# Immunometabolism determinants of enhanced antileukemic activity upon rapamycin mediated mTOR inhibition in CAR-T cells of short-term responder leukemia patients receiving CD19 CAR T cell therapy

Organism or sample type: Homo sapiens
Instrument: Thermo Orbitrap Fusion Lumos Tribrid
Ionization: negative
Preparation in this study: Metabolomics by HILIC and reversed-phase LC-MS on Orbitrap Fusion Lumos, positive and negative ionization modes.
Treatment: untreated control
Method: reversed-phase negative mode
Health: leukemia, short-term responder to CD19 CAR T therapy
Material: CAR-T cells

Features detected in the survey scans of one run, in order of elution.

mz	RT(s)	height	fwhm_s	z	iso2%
353.195	768	1.9e5	9	-	-
187.134	768	2.0e5	5	-	-
571.022	768	1.4e5	5	-	-
415.234	768	1.2e5	12	-	-
477.270	768	1.2e5	9	-	-
233.021	768	1.1e5	3	-	-
331.249	769	4.4e5	5	-	-
255.160	769	2.5e5	7	-	-
373.031	769	1.6e5	9	-	-
569.025	770	1.4e5	5	-	-
267.006	771	7.0e5	67	-	-
236.979	771	6.7e5	6	-	-
395.033	771	3.6e5	112	-	-
291.026	771	1.6e5	48	-	-
162.982	771	1.7e5	6	-	-
252.974	771	1.6e5	5	-	-
323.033	771	1.5e5	10	-	-
243.025	771	1.4e5	23	-	-
367.039	772	3.0e5	61	-	-
333.054	772	1.9e5	27	-	-
331.039	772	1.9e5	43	-	-
325.166	772	1.4e5	6	-	-
317.023	772	5.2e5	52	-	-
282.982	772	4.3e5	7	-	-
313.202	772	1.5e5	4	-	-
456.993	772	1.5e5	25	-	-
501.038	772	1.4e5	5	-	-
412.988	772	1.2e5	4	-	-
209.155	773	7.1e5	4	-	-
235.000	773	4.9e5	82	-	-
277.010	773	4.3e5	67	-	-
309.017	773	3.8e5	50	-	-
239.060	773	2.7e5	3	-	-
357.036	773	2.1e5	45	-	-
259.019	773	2.0e5	54	-	-
279.160	773	1.6e5	6	-	-
512.999	773	1.3e5	6	-	-
343.212	773	1.2e5	6	-	-
252.991	774	6.0e5	95	-	-
413.024	774	5.7e5	99	-	-
294.982	774	5.0e5	6	-	-
310.995	774	4.6e5	65	-	-
198.999	774	3.0e5	48	-	-
223.028	774	2.8e5	5	-	-
301.028	774	2.6e5	42	-	-
361.049	774	1.4e5	13	-	-
551.035	774	1.2e5	4	-	-
316.987	775	6.8e5	21	-	-
288.992	775	5.8e5	63	-	-
297.017	775	4.2e5	65	-	-
213.015	775	2.1e5	38	-	-
333.035	775	1.3e5	4	-	-
299.150	775	1.3e5	6	-	-
230.988	775	5.9e5	28	-	-
347.033	775	3.7e5	56	-	-
321.035	775	1.7e5	28	-	-
571.023	775	1.6e5	7	-	-
177.092	775	1.6e5	2	-	-
333.018	776	7.4e5	85	-	-
391.197	776	1.2e5	6	-	-
191.108	776	6.1e5	4	-	-
261.016	776	4.5e5	46	-	-
318.982	777	6.9e5	41	-	-
270.207	777	3.9e5	4	-	-
311.186	777	2.6e5	4	-	-
219.005	777	4.3e5	46	-	-
312.172	777	2.5e5	48	-	-
501.038	777	1.5e5	3	-	-
229.145	777	1.3e5	4	-	-
280.985	778	7.5e5	49	-	-
281.003	778	7.3e5	26	-	-
295.001	778	6.5e5	53	-	-
293.004	778	4.6e5	62	-	-
329.023	778	3.4e5	59	-	-
448.307	778	2.9e5	4	-	-
227.012	778	2.5e5	63	-	-
296.979	778	5.1e5	9	-	-
379.039	778	3.2e5	61	-	-
281.022	778	2.8e5	46	-	-
236.096	778	1.8e5	12	-	-
388.987	778	1.3e5	8	-	-
311.032	779	1.4e5	5	-	-
399.237	779	3.3e5	5	-	-
286.976	779	1.6e5	8	-	-
157.051	779	1.3e5	4	-	-
353.024	780	6.5e5	77	-	-
349.029	780	4.2e5	55	-	-
375.026	780	4.2e5	73	-	-
411.239	780	4.0e5	4	-	-
567.029	780	1.5e5	7	-	-
307.019	781	7.4e5	26	-	-
315.008	781	7.1e5	65	-	-
319.019	781	6.5e5	37	-	-
342.983	781	5.3e5	10	-	-
385.030	781	5.1e5	74	-	-
351.045	781	3.9e5	41	-	-
270.981	781	3.0e5	49	-	-
248.080	781	2.2e5	65	-	-
389.042	781	1.8e5	23	-	-
412.987	781	1.5e5	8	-	-
317.161	781	1.4e5	7	-	-
310.977	781	1.7e5	6	-	-
458.990	781	1.5e5	22	-	-
393.017	782	6.6e5	68	-	-
500.278	782	2.1e5	4	-	-
324.017	782	1.8e5	29	-	-
445.031	782	5.0e5	93	-	-
259.119	782	1.6e5	11	-	-
333.035	782	1.6e5	3	-	-
343.039	782	1.6e5	25	-	-
251.012	783	3.9e5	49	-	-
293.022	783	2.9e5	43	-	-
287.223	783	2.8e5	7	-	-
211.019	783	1.7e5	2	-	-
313.011	784	5.8e5	65	-	-
545.006	784	1.7e5	16	-	-
339.026	785	4.2e5	52	-	-
355.039	785	1.7e5	7	-	-
245.003	786	6.2e5	68	-	-
327.007	786	5.9e5	60	-	-
299.013	786	5.3e5	57	-	-
427.040	786	3.1e5	99	-	-
475.197	786	2.9e5	4	-	-
565.012	786	2.1e5	21	-	-
356.979	786	2.0e5	7	-	-
519.048	786	1.5e5	3	-	-
224.996	787	6.8e5	51	-	-
341.023	787	3.8e5	49	-	-
361.029	787	3.5e5	55	-	-
573.019	787	1.9e5	8	-	-
549.019	787	1.9e5	17	-	-
557.006	787	1.4e5	6	-	-
231.005	787	4.8e5	56	-	-
369.035	788	7.3e5	53	-	-
365.024	788	6.8e5	77	-	-
347.014	788	5.6e5	66	-	-
529.050	788	1.4e5	3	-	-
220.147	788	6.1e5	4	-	-
286.210	788	2.0e5	3	-	-
269.176	788	1.8e5	6	-	-
313.029	788	1.8e5	34	-	-
251.129	789	6.2e5	5	-	-
328.986	789	3.5e5	42	-	-
187.134	789	2.5e5	5	-	-
363.045	789	2.1e5	27	-	-
579.028	789	2.0e5	7	-	-
397.030	790	5.6e5	72	-	-
298.976	790	3.6e5	9	-	-
245.021	790	2.0e5	29	-	-
421.049	790	1.9e5	19	-	-
367.020	790	6.7e5	64	-	-
327.026	790	3.4e5	75	-	-
575.035	790	2.0e5	13	-	-
307.156	790	1.6e5	3	-	-
407.033	791	3.6e5	72	-	-
241.145	791	3.5e5	10	-	-
391.039	791	2.5e5	51	-	-
283.191	791	6.9e5	40	-	-
399.046	791	2.2e5	45	-	-
333.035	791	1.5e5	7	-	-
271.191	792	3.0e5	13	-	-
295.020	792	2.8e5	98	-	-
325.202	792	2.4e5	5	-	-
345.035	792	2.0e5	16	-	-
287.223	792	2.3e5	4	-	-
342.007	792	1.8e5	20	-	-
535.003	794	1.8e5	17	-	-
425.043	794	1.7e5	8	-	-
164.997	794	1.6e5	4	-	-
379.020	794	6.7e5	51	-	-
439.039	794	3.8e5	63	-	-
415.058	794	2.9e5	42	-	-
551.016	794	2.1e5	26	-	-
296.981	794	1.7e5	3	-	-
567.009	794	1.6e5	7	-	-
312.992	795	6.0e5	55	-	-
263.012	795	3.9e5	84	-	-
334.977	795	3.5e5	23	-	-
216.989	795	3.4e5	64	-	-
315.254	795	3.4e5	7	-	-
359.033	795	2.9e5	69	-	-
459.047	795	2.9e5	78	-	-
535.041	795	1.5e5	6	-	-
306.982	795	3.3e5	38	-	-
383.051	795	3.2e5	42	-	-
356.023	795	2.0e5	25	-	-
232.984	796	5.9e5	8	-	-
381.035	796	3.9e5	53	-	-
373.030	796	3.2e5	44	-	-
362.989	796	4.5e5	57	-	-
357.035	796	1.7e5	14	-	-
575.015	797	1.7e5	7	-	-
369.016	798	5.9e5	48	-	-
350.989	798	7.5e5	44	-	-
425.024	798	6.9e5	63	-	-
302.988	798	6.7e5	49	-	-
331.021	798	3.5e5	158	-	-
393.035	798	3.0e5	46	-	-
330.982	798	2.9e5	54	-	-
325.029	798	2.6e5	70	-	-
